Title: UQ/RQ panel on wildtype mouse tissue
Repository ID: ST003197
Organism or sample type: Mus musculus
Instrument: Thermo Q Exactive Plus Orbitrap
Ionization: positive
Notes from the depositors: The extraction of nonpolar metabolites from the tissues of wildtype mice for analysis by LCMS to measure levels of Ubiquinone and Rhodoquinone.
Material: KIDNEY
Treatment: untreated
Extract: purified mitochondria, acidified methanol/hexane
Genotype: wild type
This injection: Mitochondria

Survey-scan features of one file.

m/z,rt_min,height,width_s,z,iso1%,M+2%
864.582,0.02,4.8e4,1,-,-,-
792.983,0.02,4.1e4,1,-,-,-
769.179,0.02,3.6e4,1,-,-,-
925.736,0.02,3.5e4,2,-,-,-
855.566,0.04,7.4e4,5,-,-,-
927.528,0.04,5.2e4,2,-,-,-
870.489,0.04,4.9e4,6,-,-,-
883.529,0.04,9.9e4,3,-,-,-
773.571,0.04,4.0e4,1,-,-,-
831.563,0.05,9.6e4,3,-,-,-
769.263,0.05,8.5e4,1,-,-,-
867.476,0.05,4.7e4,7,-,-,-
731.576,0.05,5.7e4,2,-,-,-
834.245,0.05,4.0e4,4,-,-,-
925.744,0.05,3.7e4,2,-,-,-
866.476,0.05,4.9e4,1,-,-,-
931.538,0.06,4.9e4,3,-,-,-
863.585,0.06,5.1e4,1,-,-,-
731.583,0.06,5.2e4,2,-,-,-
842.589,0.06,4.3e4,2,-,-,-
739.542,0.07,6.2e4,2,-,-,-
789.673,0.07,4.1e4,4,-,-,-
845.546,0.07,3.9e4,5,-,-,-
704.580,0.07,8.5e4,17,-,-,-
878.554,0.07,6.0e4,2,-,-,-
864.581,0.08,6.6e4,1,-,-,-
913.568,0.08,6.3e4,4,-,-,-
890.610,0.08,5.6e4,1,-,-,-
950.525,0.09,4.0e4,2,-,-,-
874.501,0.09,4.8e4,2,-,-,-
765.517,0.09,4.5e4,1,-,-,-
883.533,0.09,9.2e4,4,-,-,-
949.514,0.09,4.0e4,7,-,-,-
753.572,0.09,5.4e4,1,-,-,-
848.616,0.09,3.5e4,2,-,-,-
883.522,0.09,8.5e4,2,-,-,-
779.573,0.09,7.5e4,1,-,-,-
890.586,0.09,4.9e4,5,-,-,-
925.736,0.10,3.5e4,1,-,-,-
826.472,0.10,5.0e4,3,-,-,-
739.545,0.10,6.1e4,17,-,-,-
842.596,0.10,4.0e4,2,-,-,-
927.518,0.10,4.0e4,4,-,-,-
834.240,0.10,3.9e4,2,-,-,-
908.535,0.11,1.0e5,1,-,-,-
731.585,0.11,5.4e4,1,-,-,-
765.518,0.11,4.5e4,1,-,-,-
886.545,0.11,6.9e4,1,-,-,-
913.588,0.11,6.2e4,1,-,-,-
863.591,0.11,6.1e4,1,-,-,-
878.545,0.11,5.6e4,1,-,-,-
944.490,0.11,4.1e4,6,-,-,-
863.575,0.12,5.5e4,1,-,-,-
891.471,0.12,4.4e4,2,-,-,-
931.575,0.12,4.4e4,1,-,-,-
769.263,0.12,8.8e4,3,-,-,-
853.513,0.12,8.3e4,7,-,-,-
866.473,0.12,5.9e4,2,-,-,-
773.570,0.12,4.2e4,1,-,-,-
895.524,0.12,3.8e4,3,-,-,-
890.608,0.12,5.3e4,3,-,-,-
913.566,0.12,5.0e4,1,-,-,-
804.045,0.12,3.6e4,2,-,-,-
878.556,0.12,5.1e4,1,-,-,-
874.495,0.12,4.7e4,1,-,-,-
842.594,0.12,4.1e4,2,-,-,-
861.546,0.12,4.1e4,3,-,-,-
850.516,0.13,4.7e4,1,-,-,-
831.565,0.13,1.0e5,1,-,-,-
845.548,0.13,4.6e4,2,-,-,-
705.585,0.13,3.9e4,5,-,-,-
908.533,0.13,9.3e4,1,-,-,-
749.527,0.13,7.3e4,13,-,-,-
769.009,0.13,3.8e4,2,-,-,-
903.561,0.13,4.4e4,1,-,-,-
913.589,0.14,6.4e4,2,-,-,-
769.179,0.14,4.3e4,2,-,-,-
803.533,0.14,4.2e4,2,-,-,-
793.278,0.14,3.9e4,1,-,-,-
855.561,0.14,6.7e4,4,-,-,-
824.465,0.15,8.6e4,11,-,-,-
846.490,0.15,3.6e4,1,-,-,-
839.528,0.15,9.2e4,19,-,-,-
834.247,0.15,3.6e4,5,-,-,-
881.592,0.15,8.5e4,11,-,-,-
866.460,0.15,7.0e4,8,-,-,-
859.536,0.16,1.1e5,2,-,-,-
853.505,0.16,7.0e4,1,-,-,-
731.581,0.16,5.3e4,1,-,-,-
940.486,0.16,3.6e4,1,-,-,-
894.520,0.16,5.2e4,21,-,-,-
944.488,0.16,4.1e4,3,-,-,-
876.545,0.16,1.2e5,2,-,-,-
860.517,0.16,7.3e4,5,-,-,-
765.511,0.16,3.7e4,2,-,-,-
959.529,0.16,3.5e4,3,-,-,-
908.517,0.17,9.3e4,1,-,-,-
883.528,0.17,8.6e4,3,-,-,-
882.480,0.17,7.5e4,4,-,-,-
793.283,0.17,3.9e4,2,-,-,-
